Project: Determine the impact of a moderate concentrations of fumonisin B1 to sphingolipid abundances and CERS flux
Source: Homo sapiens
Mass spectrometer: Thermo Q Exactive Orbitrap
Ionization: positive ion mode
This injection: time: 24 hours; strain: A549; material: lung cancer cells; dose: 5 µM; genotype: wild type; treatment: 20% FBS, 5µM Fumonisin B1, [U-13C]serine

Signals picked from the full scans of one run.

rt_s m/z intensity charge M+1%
770 332.321 4.1e6 1 19
770 316.290 2.4e6 1 20
770 826.677 2.1e6 - -
771 568.535 1.8e7 1 36
772 828.649 3.3e6 1 54
773 798.602 3.0e6 1 54
774 774.638 2.5e7 1 48
775 809.652 7.9e6 1 50
775 819.686 2.5e6 1 47
775 812.689 2.2e6 - -
775 817.680 2.1e6 1 64
776 787.670 6.2e7 1 59
776 866.664 7.3e6 1 61
776 756.591 2.1e6 - -
777 790.633 9.9e6 1 46
778 813.686 1.9e8 1 62
778 822.741 3.8e7 1 50
778 844.723 3.8e6 1 49
778 1628.369 2.1e6 1 93
779 835.667 1.9e7 1 57
779 848.653 2.3e6 1 51
781 609.631 2.6e7 1 43
781 627.642 1.5e7 1 44
781 608.625 2.1e6 - -
782 649.624 5.5e6 1 38
782 586.541 4.9e6 1 41
782 551.504 7.0e6 1 36
783 591.496 2.3e6 1 43
783 774.602 5.0e6 1 52
785 824.653 2.7e6 1 56
786 816.649 2.3e7 1 52
786 838.631 3.2e6 1 49
788 898.787 5.9e6 1 57
789 839.701 3.3e6 1 60
790 612.557 1.2e7 1 43
791 577.520 1.2e7 1 42
791 617.512 6.9e6 1 36
791 339.290 2.2e6 1 21
791 800.618 2.1e6 - -
791 791.692 6.9e6 1 43
791 790.689 3.2e6 - -
793 842.664 1.3e7 1 52
794 782.607 2.8e6 1 48
795 817.708 1.7e7 1 41
795 823.667 2.0e6 1 50
795 801.686 1.5e7 1 58
797 655.604 2.2e7 1 44
797 831.698 1.6e7 1 47
797 638.576 9.5e6 1 37
797 660.559 8.6e6 1 40
797 620.567 5.7e6 1 42
798 828.694 1.6e7 1 59
798 810.683 1.1e7 1 59
798 850.674 6.2e6 1 56
798 648.630 3.3e6 1 49
799 948.803 9.1e6 1 65
799 603.535 2.7e6 1 48
799 832.242 1.1e7 1 78
799 827.701 4.3e6 - -
802 892.680 2.7e6 1 53
804 868.680 4.4e6 1 53
804 846.758 3.9e6 1 50
805 568.535 2.7e6 1 33
805 642.619 2.1e6 1 44
805 841.803 2.7e7 1 57
805 369.352 5.4e6 - -
805 758.607 2.8e6 1 45
806 647.575 1.9e6 - -
808 593.599 1.0e7 1 43
809 725.694 2.3e6 1 53
810 814.706 6.4e6 - -
810 812.699 4.3e6 1 56
810 836.687 3.8e6 - -
810 796.694 2.9e6 1 45
810 834.681 2.6e6 1 69
811 631.604 2.8e7 1 40
811 636.559 1.4e7 1 42
811 344.321 5.7e6 1 21
811 332.321 5.7e6 1 22
811 596.567 2.3e7 1 38
812 686.575 5.3e6 1 43
812 681.619 1.1e7 1 45
812 664.593 5.2e6 1 41
813 874.787 6.3e6 1 60
813 508.546 3.7e6 1 32
813 894.695 2.3e6 1 50
813 852.802 2.1e6 1 62
814 802.670 3.3e6 1 47
816 839.689 1.9e7 1 43
816 817.707 1.1e8 1 46
816 815.701 9.4e7 1 64
817 837.682 1.6e7 1 64
820 843.723 8.6e6 1 44
820 841.716 7.7e6 1 60
821 637.663 4.2e7 1 45
821 655.673 2.6e7 1 47
822 677.655 1.4e7 1 46
822 619.652 1.9e6 1 45
822 636.657 2.9e6 - -
822 654.667 2.0e6 - -
823 632.626 7.0e6 1 35
823 630.619 4.2e6 1 57
823 648.630 2.7e6 1 62
823 650.636 4.4e6 1 39
823 672.618 2.5e6 1 43
825 579.535 6.3e6 1 42
825 614.573 5.5e6 1 38
825 619.528 3.7e6 1 35
827 844.680 7.1e6 1 52
832 906.261 6.0e6 1 91
835 870.696 9.0e6 1 54
835 925.807 6.5e6 1 31
835 640.589 3.9e6 1 47
835 605.551 3.4e6 1 39
835 645.544 2.5e6 1 43
836 819.724 3.9e6 1 43
838 924.803 9.8e6 - -
839 650.637 5.0e6 1 42
839 648.630 2.5e6 1 63
839 668.647 2.0e6 1 38
839 690.629 2.0e6 1 39
841 829.717 2.0e6 1 63
842 831.724 2.6e6 1 50
843 896.712 2.2e6 1 56
846 376.396 4.0e6 1 28
846 675.679 2.9e6 1 49
846 680.634 2.1e6 1 48
847 920.712 2.6e6 1 51
853 668.635 7.8e6 1 51
854 369.352 1.1e7 1 30
854 673.590 5.6e6 1 50
861 1352.374 2.4e6 - -
861 536.577 3.0e6 1 37
862 1351.375 2.3e6 - -
867 634.641 1.7e7 1 44
867 652.652 1.1e7 1 42
867 632.635 8.3e6 - -
867 674.633 7.0e6 1 42
867 633.638 5.8e6 - -
867 650.645 5.0e6 - -
867 651.649 3.5e6 - -
867 672.627 3.4e6 1 68
867 845.739 2.7e6 1 45
867 1390.977 2.6e6 1 90
867 843.732 2.3e6 1 61
869 980.279 4.0e6 1 94
871 862.787 2.1e6 - -
871 846.696 2.0e6 1 56
876 867.818 2.1e7 1 60
876 565.604 5.2e6 1 38
876 872.773 2.9e6 1 58
880 1416.993 3.4e6 1 87
880 872.712 5.2e6 1 57
884 647.459 3.3e6 1 44
885 878.818 7.3e6 1 58
885 898.727 5.7e6 1 56
893 824.772 8.8e6 1 54
894 1443.009 2.1e6 1 87
902 900.802 2.6e6 - -
906 895.840 3.7e6 1 20
909 893.834 1.9e7 1 59
909 898.789 2.4e6 - -
912 1054.299 3.5e6 1 104
912 1401.982 2.0e6 1 87
912 1419.009 7.1e6 1 83
912 1423.964 3.3e6 1 83
924 950.818 6.0e6 1 71
926 906.849 2.2e6 - -
927 1445.024 7.2e6 1 91
927 1449.979 3.2e6 1 91
933 874.727 2.0e6 1 58
945 850.787 2.4e7 1 60
945 855.742 3.5e6 1 58
945 1471.039 3.0e6 1 86
945 924.802 6.7e6 1 65
945 900.743 3.5e6 1 57
951 904.834 4.3e6 1 59
954 1421.024 2.5e6 1 87
964 1129.318 3.7e6 1 95
964 1128.317 3.2e6 - -
970 1447.040 5.8e6 1 90
971 1451.995 2.7e6 1 84
971 976.834 2.7e6 1 67
980 920.853 7.0e6 - -
983 919.849 1.1e7 - -
983 921.856 2.1e6 1 24
987 1473.055 3.0e6 1 95
993 926.818 4.9e6 1 62
993 878.809 4.5e6 - -
996 876.802 2.4e7 1 61
996 881.757 3.8e6 1 59
996 950.818 7.9e6 1 70
1006 1423.040 2.6e6 1 84
1023 882.735 2.3e6 1 65
1027 1202.336 3.0e6 1 117
1043 903.822 3.8e6 1 30
1045 902.818 6.2e6 - -
1051 731.693 1.1e7 1 45
1053 736.648 2.1e6 1 52
